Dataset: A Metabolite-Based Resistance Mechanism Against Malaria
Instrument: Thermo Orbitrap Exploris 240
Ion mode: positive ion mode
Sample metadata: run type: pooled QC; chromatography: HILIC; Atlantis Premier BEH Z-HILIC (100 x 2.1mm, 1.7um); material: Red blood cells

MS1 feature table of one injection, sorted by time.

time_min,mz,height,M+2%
8.42,258.8173,1.4e5,-
8.42,96.9215,1.1e5,-
8.44,316.7758,5.7e5,-
8.44,322.8106,5.0e5,-
8.44,312.7818,4.6e5,-
8.44,430.6958,4.1e5,-
8.44,432.6929,3.9e5,-
8.44,140.9033,2.9e5,-
8.44,254.8232,2.8e5,-
8.44,326.8048,2.8e5,-
8.44,434.6900,2.5e5,-
8.44,200.8589,2.4e5,-
8.44,428.6988,1.7e5,-
8.44,121.9742,1.7e5,-
8.44,331.2086,8.4e4,-
8.44,349.1828,8.4e4,-
8.45,276.8780,5.7e5,-
8.45,392.7951,4.8e5,-
8.45,460.7824,4.3e5,-
8.45,315.0956,3.6e5,-
8.45,390.7979,3.5e5,-
8.45,105.0421,3.1e5,-
8.45,404.8209,2.6e5,-
8.45,336.8336,2.4e5,-
8.45,266.8491,2.3e5,-
8.45,394.7921,2.2e5,-
8.45,664.7445,2.2e5,-
8.45,594.7599,2.1e5,-
8.45,346.8623,2.0e5,-
8.45,264.8520,1.9e5,-
8.45,210.8877,1.8e5,-
8.45,305.1565,1.7e5,-
8.45,540.7954,1.5e5,-
8.45,250.1774,1.3e5,-
8.45,140.0680,1.2e5,-
8.45,278.8749,8.7e4,-
8.45,389.2503,7.5e4,-
8.45,487.3597,6.8e4,-
8.45,341.2657,6.4e4,-
8.47,536.8015,5.1e5,-
8.47,538.7983,4.7e5,-
8.47,604.7887,3.7e5,-
8.47,606.7856,3.6e5,-
8.47,150.9321,2.7e5,-
8.47,672.7761,2.4e5,-
8.47,674.7729,2.3e5,-
8.47,414.8496,1.9e5,-
8.47,472.8080,1.8e5,-
8.47,820.7765,1.4e5,-
8.47,742.7604,1.3e5,-
8.47,352.2454,1.3e5,-
8.47,482.8367,1.2e5,-
8.47,808.7505,1.1e5,-
8.47,608.7826,1.1e5,-
8.47,550.8242,8.9e4,-
8.47,429.3178,7.8e4,-
8.47,876.7369,7.1e4,-
8.47,393.2970,7.1e4,-
8.49,682.8047,5.2e5,-
8.49,750.7920,3.0e5,-
8.49,684.8017,2.9e5,-
8.49,752.7888,2.3e5,-
8.49,818.7792,2.1e5,-
8.49,886.7668,1.2e5,-
8.49,270.9774,1.0e5,-
8.49,82.0262,8.7e4,-
8.49,618.8117,7.0e4,-
8.50,760.8208,5.8e5,-
8.50,828.8082,3.2e5,40
8.50,762.8176,2.0e5,-
8.50,132.0030,1.8e5,-
8.50,135.0027,1.3e5,-
8.50,62.9879,9.5e4,-
8.50,862.8026,8.9e4,-
8.50,794.8145,7.7e4,-
8.50,146.0809,6.8e4,-
8.50,857.7879,6.7e4,-
8.52,838.8367,4.8e5,-
8.52,144.0653,1.1e5,-
8.52,799.8285,1.1e5,-
8.52,867.8162,9.3e4,-
8.52,833.8224,9.1e4,-
8.52,804.8430,9.1e4,-
8.52,731.8417,8.7e4,-
8.52,65.0127,8.2e4,-
8.52,872.8304,7.4e4,-
8.52,765.8349,6.2e4,-
8.52,417.8789,5.9e4,-
8.53,896.7952,1.5e5,-
8.53,362.9102,8.1e4,-
8.53,166.0853,6.0e4,-
8.53,81.0309,5.9e4,-
8.55,261.1305,4.4e5,-
8.55,242.9251,2.6e5,-
8.55,307.8922,7.4e4,-
8.55,399.3075,6.8e4,-
8.55,349.8914,6.4e4,-
8.56,74.0959,1.5e5,-
8.56,320.1325,8.3e4,-
8.56,443.3336,7.9e4,-
8.58,273.1669,9.8e4,-
8.59,217.1043,5.0e5,-
8.59,250.0408,3.0e5,36
8.59,139.0476,7.6e4,-
8.61,173.0781,2.9e5,-
8.61,215.1250,8.8e4,-
8.61,299.1824,8.3e4,-
8.61,182.0897,7.8e4,-
8.62,194.1172,5.1e5,-
8.62,146.1649,4.4e5,-
8.62,144.1017,4.1e5,-
8.62,176.1278,1.4e5,-
8.62,378.8997,9.5e4,-
8.62,446.8870,7.8e4,-
8.62,514.8743,6.0e4,-
8.64,232.8963,1.1e5,-
8.64,144.1380,7.1e4,-
8.64,310.9124,6.8e4,-
8.67,112.0948,1.0e5,-
8.67,103.1228,7.1e4,-
8.67,231.1700,7.0e4,-
8.69,115.1228,4.3e5,-
8.69,117.1384,1.0e5,-
8.70,305.1478,3.6e5,39
8.70,171.1489,2.0e5,-
8.72,261.1441,3.6e5,-
8.73,69.0446,7.6e4,-
8.76,184.1805,2.5e5,-
8.76,88.0755,2.3e5,-
8.78,72.0807,2.8e5,-
8.78,187.1074,1.9e5,-
8.79,118.0860,4.5e5,-
8.79,113.1071,4.0e5,-
8.81,184.9852,3.1e5,-
8.81,102.1275,1.9e5,-
8.81,97.0758,8.1e4,-
8.83,130.1588,4.0e5,-
8.83,245.1063,2.4e5,-
8.83,88.0755,2.3e5,-
8.83,274.0853,9.8e4,-
8.84,176.0291,1.4e5,-
8.86,126.0548,8.0e4,-
8.86,283.0621,7.8e4,-
8.86,267.0883,6.8e4,-
8.87,115.1228,4.1e5,-
8.87,185.9831,3.8e5,-
8.87,139.1227,3.2e5,-
8.87,133.0735,2.8e5,-
8.87,129.1021,1.6e5,-
8.87,192.0142,1.2e5,-
8.87,278.1230,1.0e5,-
8.89,482.4044,6.2e4,-
8.90,133.0686,1.6e5,-
8.90,300.2012,1.2e5,-
8.90,277.1044,1.1e5,-
8.90,86.0598,9.7e4,-
8.90,166.0860,6.2e4,-
8.92,190.9791,7.2e4,-
8.93,132.0732,5.2e5,-
8.93,132.1014,3.3e5,-
8.93,132.0728,3.2e5,-
8.93,172.0304,2.9e5,-
8.93,422.1054,1.3e5,-
8.95,537.2005,6.3e4,-
8.97,176.0403,5.4e5,-
8.97,406.1313,1.6e5,-
8.97,247.1398,1.4e5,-
8.97,384.1495,1.0e5,-
9.00,547.2662,6.0e5,-
9.00,307.1097,4.7e5,-
9.00,569.2480,2.2e5,-
9.00,432.1708,2.2e5,-
9.00,323.0835,1.1e5,-
9.00,454.1528,1.0e5,-
9.00,700.3173,9.8e4,-
9.00,244.0277,9.3e4,-
9.00,342.0450,9.3e4,-
9.01,176.0403,5.9e5,-
9.01,136.0478,5.1e5,-
9.01,438.1789,5.0e5,-
9.01,152.0218,2.0e5,-
9.01,132.0812,2.0e5,-
9.01,678.3353,1.7e5,-
9.01,264.1429,1.6e5,-
9.01,249.1554,1.3e5,-
9.01,525.2843,1.3e5,-
9.01,132.0835,8.7e4,-
9.01,460.1608,8.7e4,-
9.01,301.1015,7.2e4,-
9.01,563.2401,6.5e4,-
9.01,190.1257,6.0e4,-
9.01,473.1143,5.9e4,-
9.03,132.0799,5.2e5,-
9.03,192.0143,2.5e5,-
9.03,94.0618,1.9e5,-
9.03,329.0915,1.5e5,-
9.04,130.1589,3.7e5,-
9.04,509.2467,3.3e5,-
9.04,378.1776,1.2e5,-
9.04,356.1957,9.1e4,-
9.06,102.1275,2.0e5,-
9.06,120.0653,1.4e5,-
9.06,616.1755,1.2e5,-
9.06,344.2274,7.6e4,-
9.06,233.0783,7.3e4,-
9.06,400.1595,6.4e4,-
9.09,114.0660,5.4e5,-
9.09,118.0860,4.4e5,-
9.09,130.1588,3.9e5,-
9.09,129.0656,1.4e5,-
9.10,72.0807,2.8e5,-
9.17,247.1083,3.2e5,-
9.17,169.9855,2.1e5,-
9.17,122.0809,7.5e4,-
9.18,263.0822,5.8e5,5
9.18,162.1122,1.7e5,-
9.18,102.0547,1.2e5,-
9.18,185.9594,9.5e4,-
9.18,406.1313,8.1e4,-
9.20,124.0787,2.9e5,-
9.20,171.1489,2.1e5,-
9.20,164.0291,2.0e5,-
9.20,180.0030,1.1e5,-
9.20,217.1292,9.2e4,-
9.21,129.0656,4.0e5,-
9.23,88.0755,2.4e5,-
9.24,194.1172,4.1e5,-
9.24,102.1275,2.0e5,-
9.24,217.1179,1.4e5,-
9.24,157.1333,9.6e4,-
9.26,184.1805,2.6e5,-
9.28,118.0860,4.3e5,-
9.29,113.1071,4.1e5,-
9.29,195.1225,2.6e5,-
9.29,242.9251,6.1e4,-
9.31,116.1068,9.7e4,-
9.32,240.1802,1.3e5,-
9.32,226.9512,9.6e4,-
9.32,75.0933,6.1e4,-
9.34,115.1228,4.4e5,-
9.34,143.1540,1.1e5,-
9.34,305.1478,8.9e4,-
9.34,159.1489,6.0e4,-
9.37,171.1489,2.1e5,-
9.37,102.1275,2.1e5,-
9.38,113.1071,4.3e5,-
9.38,156.1493,9.1e4,-
9.43,182.1649,2.1e5,-
9.43,118.1224,6.1e4,-
9.45,194.1172,4.1e5,-
9.46,114.0911,1.5e5,-
9.48,74.0981,6.2e4,-
9.49,100.1119,1.6e5,-
9.49,280.6891,1.1e5,-
9.49,256.1752,1.1e5,-
9.49,375.3212,8.9e4,-
9.51,102.1275,2.0e5,-
9.52,327.1294,8.3e4,-
9.52,374.3008,5.8e4,-
9.54,247.1083,1.8e5,-
9.54,129.1020,1.6e5,-
9.54,284.2063,1.2e5,-
9.55,299.0433,4.5e5,-
9.55,186.9807,1.6e5,-
9.55,199.1802,1.3e5,-
9.55,368.2191,1.0e5,-
9.55,250.1775,7.5e4,-
9.55,352.2453,6.5e4,-
9.57,283.0694,6.0e5,-
9.57,537.1417,2.7e5,-
9.57,90.0547,2.4e5,-
9.57,262.0854,1.2e5,-
9.57,225.1264,1.1e5,-
9.57,172.1329,1.0e5,-
9.57,287.0804,7.6e4,-
9.57,189.1230,7.3e4,-
9.57,380.3365,7.0e4,-
9.59,521.1676,5.8e5,-
9.59,172.0668,4.2e5,-
9.59,184.9852,3.8e5,-
9.59,775.2403,1.6e5,-
9.59,228.1954,9.2e4,-
9.59,298.1539,8.1e4,-
9.59,190.1257,6.6e4,-
9.60,618.2347,5.4e5,-
9.60,748.2746,3.4e5,-
9.60,756.2596,3.3e5,-
9.60,302.1140,2.0e5,-
9.60,296.0230,1.1e5,-
9.62,864.3198,4.6e5,-
9.62,745.7720,4.5e5,-
9.62,740.2824,4.4e5,-
9.62,81.9209,3.7e5,-
9.62,76.0391,1.7e5,-
9.63,410.1650,3.3e5,-
9.63,521.2411,3.0e5,-
9.63,856.3321,2.0e5,-
9.63,237.0902,1.4e5,-
9.65,239.1251,5.7e5,-
9.65,845.8433,5.5e5,-
9.65,265.1017,5.2e5,-
9.65,239.0840,4.7e5,-
9.65,312.1947,4.6e5,-
9.65,239.0771,3.4e5,-
9.65,501.1913,3.3e5,-
9.65,152.0366,2.4e5,-
9.65,239.1358,2.3e5,-
9.65,872.3065,1.6e5,-
9.66,503.2002,4.5e5,-
9.66,760.3597,4.2e5,-
9.66,615.2262,3.6e5,-
9.66,481.2051,2.8e5,-
9.66,541.1140,2.3e5,-
9.68,242.0982,3.6e5,-
9.68,295.0250,2.2e5,-
9.68,263.0919,2.2e5,-
9.68,79.5900,1.7e5,-
9.68,537.1156,1.5e5,-
9.69,99.0910,5.7e5,-
9.69,241.0933,3.6e5,-
9.69,481.1952,3.1e5,-
9.69,99.0897,2.9e5,-
9.69,221.0949,2.1e5,-
9.69,759.3400,1.9e5,-
9.69,60.0274,1.4e5,-
9.71,768.2131,4.9e5,-
9.71,119.3018,3.2e5,-
9.72,258.1094,5.3e5,-
9.72,539.1172,4.3e5,-
9.72,536.1192,3.3e5,-
9.72,478.2297,1.9e5,-
9.72,726.2910,1.5e5,-
9.74,296.0227,1.2e5,-
9.75,132.1017,5.3e5,-
9.75,247.1283,2.2e5,-
9.77,759.2657,4.1e5,-
9.77,618.7359,3.3e5,-
9.79,521.1675,5.9e5,-
9.79,285.1386,2.7e5,-
9.79,543.1496,9.4e4,-
9.80,283.0693,5.1e5,-
9.80,299.0432,3.3e5,-
9.80,298.1538,1.4e5,-
9.80,280.1873,1.3e5,-
9.80,132.0765,1.3e5,-
9.80,616.1755,1.2e5,-
9.80,217.1043,1.0e5,-
9.80,230.0785,8.2e4,-
9.80,133.1333,7.3e4,-
9.80,210.1095,6.2e4,-
9.82,113.1071,4.9e5,-
9.82,239.1485,3.3e5,-
9.82,406.1314,1.5e5,-
9.82,422.1053,7.1e4,-
9.82,173.0782,6.2e4,-
9.82,408.3678,6.0e4,-
9.83,195.1226,2.5e5,-
9.83,88.0755,2.3e5,-
9.85,114.0660,4.3e5,-
9.85,368.2192,1.1e5,-
9.86,129.1020,2.4e5,-
9.86,112.0948,8.8e4,-
9.88,203.2227,4.6e5,-
9.88,76.0391,3.3e5,-
9.88,167.1540,1.8e5,-
9.88,256.1751,1.2e5,-
9.88,144.1381,7.0e4,-
9.89,118.0861,5.1e5,-
9.89,194.1173,4.4e5,-
9.89,115.1228,4.2e5,-
9.89,247.1083,3.9e5,-
9.89,130.1588,3.4e5,-
9.89,312.1910,7.5e4,-
9.89,417.2215,7.3e4,-
9.89,257.1717,6.2e4,-
9.89,95.0602,5.8e4,-
9.91,162.1122,1.3e5,-
9.91,139.1189,5.9e4,-
9.92,132.1017,3.8e5,-
9.92,154.1336,2.9e5,-
9.92,147.0717,1.0e5,-
9.92,472.2395,7.8e4,-
9.94,375.0650,7.1e4,-
9.94,262.1282,6.5e4,-
9.95,207.0139,2.5e5,-
9.95,74.0977,1.0e5,-
9.95,70.0650,7.0e4,-
9.95,200.1276,6.3e4,-
9.97,132.1017,3.9e5,-
9.97,359.0908,1.8e5,-
9.97,293.0839,8.8e4,-
9.97,95.0602,6.9e4,-
9.97,233.0783,6.0e4,-
9.99,385.1746,2.9e5,-
9.99,101.0707,2.3e5,-
9.99,492.1255,1.9e5,-
9.99,151.0475,1.9e5,-
9.99,371.0466,1.6e5,-
9.99,346.0565,1.3e5,-
9.99,245.9930,1.1e5,-
